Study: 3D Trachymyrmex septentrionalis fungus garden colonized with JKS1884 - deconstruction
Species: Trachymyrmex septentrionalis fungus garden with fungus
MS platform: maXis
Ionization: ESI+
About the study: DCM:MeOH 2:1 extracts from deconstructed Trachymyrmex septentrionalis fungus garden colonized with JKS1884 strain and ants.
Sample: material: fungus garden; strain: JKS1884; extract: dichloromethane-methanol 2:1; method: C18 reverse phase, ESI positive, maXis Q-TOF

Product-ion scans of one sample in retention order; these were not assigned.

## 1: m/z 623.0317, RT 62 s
331.9533:13 393.9702:19 413.9757:13 415.9715:16 455.9883:19 475.9929:22 477.9893:37 540.0052:100 558.0175:32 623.0316:96

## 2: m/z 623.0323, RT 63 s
331.9520:12 393.9712:18 413.9757:12 415.9727:15 455.9861:21 475.9920:21 477.9884:39 540.0057:100 558.0161:30 623.0330:92

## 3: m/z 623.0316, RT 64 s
393.9698:18 413.9768:14 415.9718:13 455.9865:18 475.9927:21 477.9886:39 540.0061:95 541.0079:12 558.0166:31 623.0314:100

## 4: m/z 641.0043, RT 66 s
252.9271:12 254.0389:11 325.9359:16 364.1431:13 371.9533:13 481.2584:12 519.0291:16 582.0063:22 602.0234:100 640.9979:25

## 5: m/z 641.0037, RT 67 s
138.0519:12 267.0685:14 341.0947:11 388.9770:13 427.0401:11 581.9940:14 582.0328:18 602.0218:100 603.0256:53 640.9975:19

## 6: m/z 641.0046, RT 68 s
138.0595:12 415.9612:9 483.1782:9 582.0226:11 584.1964:11 602.0215:100 603.0261:12 604.0109:9 622.0410:9 641.0020:11

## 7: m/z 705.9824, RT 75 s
447.8816:6 582.0089:11 602.0280:18 622.0406:10 644.0085:100 645.0189:22 646.0190:10 685.9684:9 686.0212:8 705.9896:40

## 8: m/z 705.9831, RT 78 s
382.8315:6 538.0183:7 602.0219:27 622.0272:14 644.0181:100 645.0058:10 645.0333:13 685.9187:8 685.9951:13 705.9819:48

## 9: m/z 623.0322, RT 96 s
393.9703:18 413.9766:13 415.9716:12 455.9868:17 475.9941:20 477.9892:37 540.0052:100 541.0085:12 558.0171:32 623.0308:94

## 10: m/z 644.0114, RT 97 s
168.0027:12 331.2842:6 393.9825:7 415.9696:7 518.0028:25 562.0152:7 582.0007:8 602.0193:49 603.0394:12 644.0100:100

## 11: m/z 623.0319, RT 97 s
393.9704:21 413.9778:14 415.9735:13 455.9872:19 475.9937:22 477.9896:37 540.0057:100 541.0067:12 558.0166:33 623.0318:94

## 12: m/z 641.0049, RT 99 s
214.9966:6 359.1473:6 374.9660:8 381.0643:6 455.9751:6 582.0151:13 602.0189:100 603.0206:20 631.0047:8 641.0026:18

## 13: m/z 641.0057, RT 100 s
212.1009:5 383.0186:5 392.9407:6 476.9773:7 518.0131:7 538.0204:8 540.0084:9 602.0229:100 603.0278:6 620.7371:6

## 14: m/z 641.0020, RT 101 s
158.9752:7 206.9943:7 299.0853:6 339.0217:8 455.9862:7 522.0184:7 561.9977:13 602.0226:100 603.0204:17 640.9985:7

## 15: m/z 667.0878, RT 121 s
290.0745:3 422.9214:3 451.9319:3 479.0223:4 540.0085:10 580.2624:3 602.0255:5 619.4671:3 622.0311:100 623.0363:23

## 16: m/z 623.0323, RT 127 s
393.9695:20 413.9743:13 415.9719:13 455.9867:18 475.9933:21 477.9889:38 540.0049:100 541.0096:11 558.0164:32 623.0316:94

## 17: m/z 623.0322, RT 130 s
331.9528:11 393.9697:21 413.9758:12 415.9716:13 455.9870:17 475.9916:21 477.9889:37 540.0054:96 558.0172:31 623.0317:100

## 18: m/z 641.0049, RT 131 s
218.1661:5 249.0441:6 530.1695:5 539.9962:6 582.0309:5 602.0251:100 603.0313:17 604.0384:5 622.0299:7 641.0079:17

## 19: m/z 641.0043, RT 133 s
205.0376:5 330.0001:5 377.1675:5 540.0149:6 565.2229:6 590.1592:6 602.0244:100 603.0349:8 617.9652:6 641.0010:7

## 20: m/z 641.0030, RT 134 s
118.9815:7 371.1018:8 411.0218:6 582.0260:7 601.9673:6 602.0203:100 603.0342:28 604.0367:10 622.0377:8 641.0050:18

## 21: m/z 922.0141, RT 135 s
261.1001:5 301.0720:21 302.0739:6 316.0790:4 361.1154:4 622.0129:5 644.0106:4 789.9015:5 790.0052:6 922.0100:100

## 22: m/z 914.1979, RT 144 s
291.1561:37 292.1588:6 293.1320:9 293.1706:100 294.1761:29 295.1293:6 295.1567:9 588.2513:6 622.0206:7 644.0107:52

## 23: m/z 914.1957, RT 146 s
274.0744:3 291.1578:17 292.1531:3 293.1219:4 293.1720:100 294.1453:4 294.1739:18 295.1896:6 644.0131:14 645.0209:3

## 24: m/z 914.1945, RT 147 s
291.1519:7 292.1659:2 293.1723:100 294.1784:12 295.1860:5 296.1943:2 526.0619:2 644.0115:13 645.0049:4 646.0351:3

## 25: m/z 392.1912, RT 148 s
114.1043:27 120.0789:52 130.0685:13 160.0712:15 164.0310:17 206.0784:18 234.0748:100 235.0821:13 278.2016:14 392.1884:56

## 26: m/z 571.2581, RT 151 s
291.1588:6 293.1703:66 294.1279:3 294.1737:16 301.0717:100 302.0366:4 302.0730:22 303.0782:5 319.0821:4 556.2313:4

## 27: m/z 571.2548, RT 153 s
146.0695:2 224.1112:2 226.0267:3 293.1715:63 294.1771:7 301.0726:100 302.0746:20 303.0629:4 303.0849:3 333.1332:2

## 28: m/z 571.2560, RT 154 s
226.0264:7 255.0707:8 293.1327:7 293.1712:77 294.1675:11 295.1397:7 301.0738:100 357.1828:8 375.1101:8 551.0884:7

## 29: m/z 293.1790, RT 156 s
101.0257:7 102.0931:26 123.1186:14 145.0479:42 175.1140:6 181.0485:4 202.1072:100 203.1120:4 224.0572:4 228.1197:4

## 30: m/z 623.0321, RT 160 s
331.9537:12 393.9704:23 413.9756:16 415.9714:14 455.9867:20 475.9925:23 477.9883:42 540.0048:100 558.0155:32 623.0320:90

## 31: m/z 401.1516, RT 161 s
115.9598:9 149.0262:7 181.1382:8 192.0646:100 193.0648:7 209.1255:14 220.0960:19 224.0556:16 258.0944:7 317.0537:6

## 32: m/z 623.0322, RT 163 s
331.9527:13 393.9694:24 413.9764:15 415.9727:15 455.9868:22 475.9922:23 477.9888:41 540.0060:100 558.0170:33 623.0319:93

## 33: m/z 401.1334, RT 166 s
115.9601:10 131.9743:5 192.0645:100 193.0721:11 219.0277:4 250.9525:4 284.0918:6 292.8807:4 304.0458:4 313.1081:4

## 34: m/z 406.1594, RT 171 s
164.0342:100 166.0497:46 198.1115:10 202.0496:21 220.1025:15 222.0399:67 231.0726:15 232.0958:24 247.0714:40 278.1010:53

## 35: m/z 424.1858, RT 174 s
151.0404:4 166.0526:2 178.0482:57 179.0556:5 204.0879:7 205.0914:6 220.0959:48 221.0980:10 232.1159:2 424.1865:100

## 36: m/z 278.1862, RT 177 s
102.0904:17 105.0717:14 145.0392:15 156.0072:14 159.0620:27 202.1074:68 216.1275:24 233.1201:21 236.0567:100 258.1783:16

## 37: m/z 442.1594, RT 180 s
166.0497:100 167.0538:9 178.0537:3 186.0911:67 187.0959:8 204.0648:29 213.1222:7 232.0594:6 277.0780:3 379.1296:5

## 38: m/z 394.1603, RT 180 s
110.0226:8 166.0497:14 166.0857:11 192.0639:45 193.0630:10 218.0449:100 219.0459:8 235.0732:10 263.0670:13 331.1259:21

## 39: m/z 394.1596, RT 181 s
110.0223:8 166.0510:33 166.0838:24 178.0459:15 192.0642:52 194.0657:9 218.0440:100 219.0490:17 235.0696:17 263.0639:9

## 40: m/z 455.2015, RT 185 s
120.0797:4 132.0803:63 133.0840:7 178.0861:100 179.0870:10 250.1053:4 278.1019:16 291.1675:6 296.1137:94 297.1167:21

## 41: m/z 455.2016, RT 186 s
105.0671:12 120.0787:9 131.0662:6 132.0805:29 178.0483:12 178.0863:100 179.0926:13 250.1042:15 278.1000:22 296.1108:87

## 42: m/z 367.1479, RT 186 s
151.0375:6 178.0470:9 183.0941:5 190.0503:25 202.1048:6 208.0600:100 209.0611:6 218.0449:9 219.0529:5 234.1157:10

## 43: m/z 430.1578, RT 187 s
166.0505:7 178.0484:8 204.0643:10 220.1022:7 271.0691:5 272.0512:9 300.0490:20 317.0743:100 318.0790:15 430.1530:18

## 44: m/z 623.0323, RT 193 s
393.9699:23 413.9758:15 415.9711:14 455.9871:22 475.9931:22 477.9888:38 540.0061:95 541.0081:12 558.0172:32 623.0322:100

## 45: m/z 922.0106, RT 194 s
179.1021:5 221.0278:5 303.0919:11 303.1177:7 321.0648:5 463.1538:5 565.9605:5 707.9984:6 789.9981:6 922.0170:100

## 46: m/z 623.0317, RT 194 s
393.9693:23 413.9756:14 415.9719:14 455.9865:21 475.9926:23 477.9883:37 540.0051:100 541.0084:12 558.0165:33 623.0317:94

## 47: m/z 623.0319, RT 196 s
331.9535:13 393.9690:25 413.9756:16 415.9721:15 455.9861:18 475.9920:20 477.9880:38 540.0054:100 558.0150:31 623.0316:95

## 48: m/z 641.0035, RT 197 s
130.0510:20 145.0186:14 185.1082:17 213.1229:25 403.1621:14 580.2430:14 582.0142:18 602.0209:100 603.0238:15 641.0041:15

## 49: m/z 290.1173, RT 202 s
233.0476:30 234.0535:8 235.0450:5 236.0548:100 242.0518:51 243.0583:12 262.0838:34 271.0898:39 282.0977:5 290.1167:45

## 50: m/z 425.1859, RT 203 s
262.0850:10 271.0895:12 271.1400:11 290.1178:100 291.1216:7 293.1267:6 299.1224:72 300.1255:5 396.6540:6 425.1852:27

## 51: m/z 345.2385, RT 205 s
114.1270:100 120.0816:20 143.0819:5 175.1172:9 185.0986:11 233.1670:23 239.1586:6 261.1604:9 271.1765:6 288.2016:6

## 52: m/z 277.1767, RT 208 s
121.0261:4 123.0410:6 137.0222:5 148.0405:3 149.0180:4 166.0492:66 178.0492:100 192.0612:3 234.1111:72 277.1773:89

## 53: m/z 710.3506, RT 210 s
213.1233:21 220.0958:41 248.0899:71 249.0967:13 357.1574:9 385.1511:100 386.1538:13 470.2364:13 498.2348:23 622.0330:10

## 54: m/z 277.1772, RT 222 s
114.0887:9 155.0906:9 159.0792:8 174.0475:7 178.0530:8 215.1227:7 231.0645:10 234.1127:12 275.1668:8 277.1762:100

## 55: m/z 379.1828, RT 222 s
166.0486:4 178.0492:66 179.0547:5 192.0658:28 218.0822:4 232.0974:3 234.1116:100 235.1126:13 297.1494:4 377.1963:4

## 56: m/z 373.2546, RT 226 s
105.0698:5 110.1041:4 149.0081:4 165.0901:4 202.1120:7 211.1275:5 247.9382:8 268.0985:4 310.9514:4 373.2576:100

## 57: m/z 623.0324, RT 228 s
331.9530:13 393.9688:20 413.9763:17 415.9724:15 455.9867:22 475.9931:22 477.9888:42 540.0058:100 558.0178:33 623.0319:94

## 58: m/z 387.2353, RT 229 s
123.1145:10 173.0753:14 204.0606:10 222.0768:11 223.0730:12 232.0583:16 257.1866:9 313.1591:8 331.1965:8 387.2315:100

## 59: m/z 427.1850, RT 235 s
178.0497:58 179.0533:8 192.0653:22 202.1086:3 213.1224:4 234.1118:100 235.1148:11 236.0571:3 266.0793:10 267.0818:4

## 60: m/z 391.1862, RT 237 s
149.0233:7 164.0343:8 166.0498:12 178.0495:55 192.0659:24 222.0381:14 232.0979:34 234.1115:100 235.1116:7 389.2480:7
